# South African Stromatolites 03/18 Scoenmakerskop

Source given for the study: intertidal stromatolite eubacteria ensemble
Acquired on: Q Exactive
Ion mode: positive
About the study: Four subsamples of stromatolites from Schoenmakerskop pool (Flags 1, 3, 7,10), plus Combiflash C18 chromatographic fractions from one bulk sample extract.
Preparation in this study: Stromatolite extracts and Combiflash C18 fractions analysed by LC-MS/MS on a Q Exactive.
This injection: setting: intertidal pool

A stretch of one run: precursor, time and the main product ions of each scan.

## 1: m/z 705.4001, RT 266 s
strong (>30%): 177.0885 207.0991 283.1516
medium (5-30%): 253.1406 301.1624
weak (<5%): 269.1358 290.0805 291.0845 359.2022 377.2144

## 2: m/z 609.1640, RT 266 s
strong (>30%): 137.0598 417.1241 441.1239
medium (5-30%): 121.0285 385.1342 389.1291 413.1290 416.1160 473.1503 549.1526

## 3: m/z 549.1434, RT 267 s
strong (>30%): 493.1552 521.1500
medium (5-30%): 121.0285 274.0864 372.1267 549.1411
weak (<5%): 399.1133 401.1302 465.1603 534.1572

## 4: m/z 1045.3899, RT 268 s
strong (>30%): 312.0634 631.1844
medium (5-30%): 326.0788 327.0868 437.1942

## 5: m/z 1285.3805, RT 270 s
strong (>30%): 312.0638 540.1298 677.1910
medium (5-30%): 326.0794 327.0831 479.0997 494.1174 540.2104 631.1857 645.1605

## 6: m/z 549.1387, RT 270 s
strong (>30%): 521.1487
medium (5-30%): 121.0283 489.1605 490.1680 493.1552 506.1635 518.1641 534.1575
weak (<5%): 372.1267 401.1319

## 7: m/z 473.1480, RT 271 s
strong (>30%): 385.1340 413.1288 441.1239
medium (5-30%): 160.0759 402.1312 412.1205 414.1357 430.1273 445.1525 473.1474

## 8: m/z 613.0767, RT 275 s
strong (>30%): 137.0598 417.1231 468.0231 491.0400 519.0344 585.0783 613.0771
medium (5-30%): 121.0286 318.0768 319.0794

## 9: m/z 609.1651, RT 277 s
strong (>30%): 389.1290 417.1239
medium (5-30%): 137.0598 295.0867 361.1340 371.1187 416.1165 441.1238
weak (<5%): 165.0549 473.1502

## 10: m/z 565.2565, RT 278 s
strong (>30%): 133.0649
medium (5-30%): 105.0700 121.0283 537.1727
weak (<5%): 107.0486 159.0803 163.0750 177.0906 257.0831 257.1160

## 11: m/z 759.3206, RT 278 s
strong (>30%): 486.2369
medium (5-30%): 280.0428 294.0585 458.2067 471.2141 472.2203 473.2274 488.2505
weak (<5%): 133.0645 384.1702

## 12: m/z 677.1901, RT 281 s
strong (>30%): 540.1293 677.1902
medium (5-30%): 328.0393 453.1221 615.1555 645.1635
weak (<5%): 91.9047 274.2977 439.1067 617.1097

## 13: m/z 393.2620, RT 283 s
strong (>30%): 393.2608
medium (5-30%): 81.0701 91.9032 93.0702 95.0860 116.0153 149.0237 170.7879 171.1162 237.7767

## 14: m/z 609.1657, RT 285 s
strong (>30%): 137.0598 389.1288 417.1238
medium (5-30%): 121.0286 165.0550 295.0874 361.1331 371.1197 388.1207 416.1166

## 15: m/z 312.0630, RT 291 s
strong (>30%): 269.1076 312.0635
weak (<5%): 103.0263 108.0629 257.7698

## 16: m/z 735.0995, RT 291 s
strong (>30%): 137.0598 567.0201 599.0490
medium (5-30%): 91.9042 160.0758 417.1237 515.0263 539.0237 543.0204 675.0806

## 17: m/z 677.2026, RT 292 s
strong (>30%): 328.0406
medium (5-30%): 219.0627 342.0558 372.0670 453.1215 466.0936 540.1302
weak (<5%): 357.0064 481.1161 541.1369

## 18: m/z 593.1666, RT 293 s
strong (>30%): 415.1085 533.1489 561.1471
medium (5-30%): 121.0646 147.0448 181.9019 359.1163 387.1140
weak (<5%): 183.0712 302.1515

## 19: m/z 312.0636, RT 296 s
strong (>30%): 98.9843 269.1077 312.0637
medium (5-30%): 155.0469 211.1087 267.1738
weak (<5%): 77.0254 91.9023 111.9746

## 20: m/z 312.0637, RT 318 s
strong (>30%): 269.1075 312.0630
medium (5-30%): 81.0703 86.9033 99.1080

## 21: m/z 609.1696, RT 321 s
strong (>30%): 481.2568 609.1690
medium (5-30%): 130.1620 200.9519 588.7536
weak (<5%): 86.9126 106.9918 166.8522 177.7833

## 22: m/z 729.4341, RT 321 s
strong (>30%): 273.1465 274.1538 302.1485 382.2121 396.2280 729.4349
medium (5-30%): 149.0938 177.0885 191.1044 381.2050

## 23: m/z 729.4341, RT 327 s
strong (>30%): 273.1465 274.1545 302.1494 382.2118 729.4333
medium (5-30%): 149.0938 177.0889 191.1043 192.1116 353.2091

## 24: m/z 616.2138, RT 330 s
strong (>30%): 256.0797 286.0898 530.2006 566.1770
medium (5-30%): 151.0756 160.0763 161.0601 177.0371 255.0712 284.0736

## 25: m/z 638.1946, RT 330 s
strong (>30%): 602.2188 638.1951
weak (<5%): 160.8942 164.2157 309.2094 549.4880

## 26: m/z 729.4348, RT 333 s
strong (>30%): 273.1464 729.4340
medium (5-30%): 177.0890 192.1120 248.1385 274.1532 289.1400 302.1496 330.1808 382.2115

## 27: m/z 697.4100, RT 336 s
strong (>30%): 697.4070
medium (5-30%): 109.1013 306.0576 543.3068 560.0881 637.3875
weak (<5%): 378.9488

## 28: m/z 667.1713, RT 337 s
strong (>30%): 585.2399 667.1760
medium (5-30%): 339.0782 391.0717 565.2766 587.2498
weak (<5%): 321.0667 336.0901 364.0834 447.1752

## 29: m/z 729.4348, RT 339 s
strong (>30%): 273.1464 330.1808 382.2117 729.4321
medium (5-30%): 149.0934 177.0887 191.1051 192.1127 248.1384 287.1613

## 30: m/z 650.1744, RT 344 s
strong (>30%): 256.0795 564.1617 600.1385
medium (5-30%): 151.0754 161.0597 177.0373 284.0739 286.0895 474.1364 618.1509

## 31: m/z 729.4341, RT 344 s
strong (>30%): 273.1464 729.4348
medium (5-30%): 177.0892 192.1121 248.1393 289.1412 330.1805 431.2567 447.2523 575.3352

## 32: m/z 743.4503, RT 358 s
strong (>30%): 370.2108 436.2574 743.4479
medium (5-30%): 273.1478 339.1927 355.1880 357.2023 405.2384 421.2378 589.3511

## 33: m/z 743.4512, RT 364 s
strong (>30%): 339.1929 355.1870 370.2121 396.2280 743.4508
medium (5-30%): 273.1472 381.2058 405.2404 421.2342 436.2581

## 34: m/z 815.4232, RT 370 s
strong (>30%): 815.4245
medium (5-30%): 126.1158 295.8104 327.0998 397.1744 428.4919 549.4550 601.8420 673.2882 792.1169

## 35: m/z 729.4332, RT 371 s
strong (>30%): 193.1202 264.1336 729.4323
medium (5-30%): 108.0183 178.0967 179.1043 247.1295 388.2766 487.2816 488.2871

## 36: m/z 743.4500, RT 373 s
strong (>30%): 273.1462 370.2116 381.2038 396.2278 743.4509
medium (5-30%): 339.1936 355.1892 365.2074
weak (<5%): 395.2192 477.5767

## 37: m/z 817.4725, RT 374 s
strong (>30%): 373.1739 817.4725
medium (5-30%): 188.0686 226.1054 325.1527 467.2885
weak (<5%): 91.9058 113.0209 341.1469 610.3844

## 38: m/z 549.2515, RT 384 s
strong (>30%): 531.2397 549.2526
weak (<5%): 78.0909 243.8374 253.1704 485.2338 493.2761 501.2356 513.2363 534.2303

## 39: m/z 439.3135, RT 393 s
strong (>30%): 376.3188
medium (5-30%): 81.0187 91.9047 94.0265 150.0891 221.1754 250.1762 280.1879
weak (<5%): 95.0856 178.1207

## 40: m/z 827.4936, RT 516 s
strong (>30%): 827.4933
medium (5-30%): 311.1376 397.1747 510.2567 657.3277
weak (<5%): 188.0687 369.1781 481.3046 567.3433 622.3809

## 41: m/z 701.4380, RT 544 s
strong (>30%): 341.0765 359.0884 391.1137
medium (5-30%): 267.0776 269.0924 295.0721 297.0859 313.0820 323.0663 373.1027

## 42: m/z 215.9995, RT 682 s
strong (>30%): 87.9772 173.9890
medium (5-30%): 175.0344
weak (<5%): 91.0303 121.1012 123.0803 200.1079

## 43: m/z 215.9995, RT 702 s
strong (>30%): 87.9771 173.9889
medium (5-30%): 175.0337
weak (<5%): 101.0597 123.0804 143.0758

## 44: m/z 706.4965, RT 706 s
strong (>30%): 383.1410 439.2035 495.2663 551.3288 607.3921 663.4536
medium (5-30%): 327.0789
weak (<5%): 91.9041

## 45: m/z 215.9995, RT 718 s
strong (>30%): 87.9771 173.9889
weak (<5%): 123.0806 154.0797 175.0338

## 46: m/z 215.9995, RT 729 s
strong (>30%): 87.9771 173.9888
medium (5-30%): 123.0802 175.0337
weak (<5%): 111.1169 121.1012 174.1025

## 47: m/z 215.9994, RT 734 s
strong (>30%): 87.9771 173.9887
weak (<5%): 121.1009 123.0803 175.0347 175.0595 186.1004 210.7518

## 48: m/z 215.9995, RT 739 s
strong (>30%): 87.9771 173.9889
medium (5-30%): 175.0350
weak (<5%): 121.1011 123.0808

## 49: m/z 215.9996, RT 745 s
strong (>30%): 87.9771 173.9888
medium (5-30%): 123.0804
weak (<5%): 175.0340

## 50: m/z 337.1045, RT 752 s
strong (>30%): 337.1045
medium (5-30%): 90.9765 158.9642 159.9672
weak (<5%): 118.0568 174.1385 226.9531

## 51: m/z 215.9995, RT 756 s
strong (>30%): 87.9771 173.9888
weak (<5%): 121.1009 123.0804 175.0343 213.0521

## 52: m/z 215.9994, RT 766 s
strong (>30%): 87.9771 173.9887
weak (<5%): 118.1186 123.0805 147.9985 175.0349

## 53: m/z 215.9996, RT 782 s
strong (>30%): 87.9771 173.9889
medium (5-30%): 175.0347
weak (<5%): 88.0949 89.9494

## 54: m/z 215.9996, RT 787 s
strong (>30%): 87.9772 173.9889
weak (<5%): 79.9283 121.1017 123.0802 175.0346

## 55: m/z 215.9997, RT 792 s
strong (>30%): 87.9772 173.9890
weak (<5%): 88.8838 123.0807 174.1038 175.0346

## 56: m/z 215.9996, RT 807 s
strong (>30%): 87.9772 173.9890
medium (5-30%): 175.0348
weak (<5%): 123.0807 181.0052

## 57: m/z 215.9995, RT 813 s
strong (>30%): 87.9772 173.9888
medium (5-30%): 123.0802
weak (<5%): 99.8795 175.0345

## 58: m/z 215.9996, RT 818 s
strong (>30%): 87.9772 173.9889
weak (<5%): 101.0593 123.0804 132.8435 153.8241 175.0343

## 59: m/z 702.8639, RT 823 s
strong (>30%): 90.9768 158.9643 226.9519
medium (5-30%): 294.9386 362.9271 430.9132

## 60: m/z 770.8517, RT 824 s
strong (>30%): 158.9645 226.9517
medium (5-30%): 90.9768 216.9243 362.9272 430.9126
weak (<5%): 108.8657 336.3615 650.8289

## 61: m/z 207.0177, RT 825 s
strong (>30%): 115.9642 133.9748
medium (5-30%): 116.9721 156.9909 165.9912 184.0017
weak (<5%): 165.1140 207.0176
